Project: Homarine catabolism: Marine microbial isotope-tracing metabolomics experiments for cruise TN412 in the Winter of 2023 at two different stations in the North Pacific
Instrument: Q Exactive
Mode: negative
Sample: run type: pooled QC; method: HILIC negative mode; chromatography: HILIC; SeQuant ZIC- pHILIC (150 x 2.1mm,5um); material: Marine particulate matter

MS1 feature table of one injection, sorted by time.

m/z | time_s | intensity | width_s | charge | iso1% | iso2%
168.049 | 471 | 1.1e5 | 147 | - | - | -
239.140 | 471 | 4.9e4 | 16 | - | - | -
61.002 | 472 | 1.3e5 | 11 | - | - | -
246.930 | 473 | 8.2e4 | 48 | - | - | -
132.983 | 473 | 7.3e4 | 20 | - | - | -
175.098 | 473 | 5.4e4 | 33 | - | - | -
232.084 | 473 | 5.3e4 | 22 | - | - | -
240.100 | 473 | 4.7e4 | 10 | - | - | -
123.030 | 473 | 4.6e4 | 27 | - | - | -
115.039 | 475 | 6.4e4 | 90 | - | - | -
215.009 | 476 | 4.6e4 | 11 | - | - | -
212.017 | 477 | 5.2e4 | 60 | - | - | -
100.003 | 478 | 5.6e4 | 9 | - | - | -
240.089 | 478 | 4.8e4 | 10 | - | - | -
226.073 | 479 | 7.1e4 | 40 | - | - | -
172.051 | 479 | 7.1e4 | 14 | - | - | -
149.071 | 479 | 6.1e4 | 60 | - | - | -
252.100 | 479 | 4.7e4 | 26 | - | - | -
185.046 | 480 | 4.7e4 | 21 | - | - | -
217.073 | 481 | 4.7e4 | 12 | - | - | -
74.993 | 482 | 5.1e5 | 46 | - | - | -
178.072 | 482 | 7.9e4 | 15 | - | - | -
207.088 | 483 | 6.7e4 | 40 | - | - | -
217.084 | 483 | 5.3e4 | 30 | - | - | -
129.045 | 483 | 4.7e4 | 26 | - | - | -
110.035 | 484 | 2.5e5 | 6 | - | - | -
101.023 | 484 | 4.8e4 | 8 | - | - | -
116.071 | 486 | 1.0e5 | 11 | - | - | -
146.024 | 487 | 5.1e4 | 21 | - | - | -
61.017 | 488 | 8.7e4 | 4 | - | - | -
130.086 | 488 | 6.8e4 | 14 | - | - | -
96.032 | 488 | 5.4e4 | 37 | - | - | -
61.036 | 489 | 8.4e4 | 51 | - | - | -
188.082 | 489 | 4.8e4 | 7 | - | - | -
256.236 | 489 | 6.3e4 | 14 | - | - | -
101.035 | 489 | 5.2e4 | 20 | - | - | -
80.011 | 489 | 5.1e4 | 21 | - | - | -
111.019 | 490 | 2.1e5 | 73 | - | - | -
61.001 | 491 | 2.3e5 | 15 | - | - | -
149.035 | 491 | 5.2e4 | 19 | - | - | -
61.004 | 492 | 6.3e4 | 16 | - | - | -
220.084 | 492 | 5.2e4 | 34 | - | - | -
203.057 | 492 | 5.0e4 | 26 | - | - | -
100.003 | 492 | 4.7e4 | 20 | - | - | -
107.037 | 493 | 1.2e5 | 22 | - | - | -
131.043 | 493 | 7.0e4 | 53 | - | - | -
184.062 | 494 | 2.2e5 | 22 | - | - | -
173.046 | 494 | 2.0e5 | 52 | - | - | -
115.029 | 494 | 1.1e5 | 42 | - | - | -
158.035 | 494 | 1.1e5 | 13 | - | - | -
162.030 | 494 | 6.0e4 | 25 | - | - | -
187.081 | 494 | 5.5e4 | 29 | - | - | -
134.960 | 494 | 5.0e4 | 13 | - | - | -
162.959 | 495 | 4.6e4 | 7 | - | - | -
80.916 | 496 | 6.1e4 | 39 | - | - | -
150.030 | 497 | 1.2e5 | 22 | - | - | -
80.964 | 498 | 4.0e5 | 19 | - | - | -
73.028 | 498 | 2.8e5 | 152 | - | - | -
132.983 | 498 | 1.4e5 | 26 | - | - | -
85.003 | 498 | 4.9e4 | 13 | - | - | -
116.024 | 499 | 3.4e5 | 47 | - | - | -
214.081 | 499 | 1.4e5 | 17 | - | - | -
166.062 | 499 | 1.3e5 | 139 | - | - | -
164.046 | 499 | 1.3e5 | 54 | - | - | -
142.040 | 499 | 1.2e5 | 53 | - | - | -
94.040 | 499 | 1.0e5 | 10 | - | - | -
200.057 | 499 | 9.0e4 | 80 | - | - | -
170.046 | 499 | 7.0e4 | 21 | - | - | -
160.070 | 499 | 6.9e4 | 73 | - | - | -
149.054 | 499 | 6.9e4 | 8 | - | - | -
176.046 | 499 | 6.4e4 | 5 | - | - | -
126.030 | 499 | 6.0e4 | 109 | - | - | -
223.073 | 499 | 6.0e4 | 33 | - | - | -
257.116 | 499 | 5.9e4 | 33 | - | - | -
123.030 | 499 | 5.8e4 | 17 | - | - | -
141.030 | 499 | 5.1e4 | 18 | - | - | -
162.041 | 500 | 1.7e5 | 16 | - | - | -
210.078 | 500 | 1.6e5 | 67 | - | - | -
158.054 | 500 | 7.7e4 | 11 | - | - | -
61.027 | 500 | 7.7e4 | 32 | - | - | -
159.030 | 500 | 9.6e4 | 27 | - | - | -
195.067 | 500 | 5.2e4 | 18 | - | - | -
76.987 | 501 | 3.3e5 | 10 | - | - | -
132.983 | 502 | 1.6e5 | 16 | - | - | -
215.094 | 503 | 5.8e4 | 40 | - | - | -
61.017 | 504 | 2.2e5 | 12 | - | - | -
94.004 | 508 | 1.2e5 | 18 | - | - | -
73.016 | 508 | 9.5e4 | 26 | - | - | -
205.073 | 508 | 7.1e4 | 127 | - | - | -
123.030 | 508 | 5.9e4 | 18 | - | - | -
230.068 | 508 | 5.0e4 | 12 | - | - | -
132.019 | 509 | 7.1e4 | 56 | - | - | -
126.030 | 509 | 6.6e4 | 17 | - | - | -
96.019 | 509 | 4.9e4 | 20 | - | - | -
137.940 | 509 | 4.6e4 | 32 | - | - | -
139.016 | 510 | 1.4e5 | 10 | - | - | -
86.024 | 511 | 3.4e5 | 23 | - | - | -
79.956 | 511 | 6.4e4 | 30 | - | - | -
115.003 | 511 | 5.2e4 | 18 | - | - | -
214.081 | 512 | 1.7e5 | 19 | - | - | -
